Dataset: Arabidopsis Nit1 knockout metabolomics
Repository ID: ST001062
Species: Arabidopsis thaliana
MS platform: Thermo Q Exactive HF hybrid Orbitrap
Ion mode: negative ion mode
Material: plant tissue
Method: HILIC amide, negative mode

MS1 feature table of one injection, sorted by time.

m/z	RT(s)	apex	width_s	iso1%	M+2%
175.012	259	2.1e6	7	-	-
339.093	259	1.7e6	24	18	-
73.028	259	1.4e6	9	-	-
296.034	259	1.1e6	5	29	-
176.816	259	7.3e5	7	-	-
116.927	259	6.8e5	13	-	-
182.969	259	6.4e5	9	-	-
313.024	259	4.8e5	3	-	-
154.998	259	3.4e5	11	-	-
72.016	259	3.3e5	7	-	-
180.981	259	3.1e5	3	-	-
101.012	259	3.0e5	3	-	-
220.018	259	1.5e6	8	20	-
222.765	259	1.1e6	4	-	-
377.101	259	8.1e5	6	-	-
290.955	259	6.4e5	4	-	-
68.236	259	6.3e5	3	-	-
288.957	259	6.2e5	4	-	-
423.049	259	6.1e5	3	-	-
180.812	259	6.1e5	6	-	-
67.736	259	5.8e5	3	-	-
220.766	259	4.4e5	4	-	-
289.020	259	3.9e5	4	-	-
547.146	259	3.9e5	7	-	-
404.120	259	3.9e5	5	-	-
254.933	259	3.8e5	2	-	-
272.927	259	3.8e5	3	-	-
273.026	259	3.7e5	2	-	-
99.026	259	3.4e5	6	-	-
252.935	259	3.2e5	4	-	-
317.115	259	2.9e5	5	-	-
68.237	259	2.8e5	3	-	-
315.003	259	2.8e5	6	-	-
399.094	259	2.6e5	3	-	-
173.081	259	2.5e5	5	-	-
172.965	259	4.9e5	4	-	-
335.062	259	4.0e5	4	-	-
67.737	259	2.5e5	3	-	-
224.763	260	8.2e5	3	-	-
143.034	260	7.6e5	5	-	-
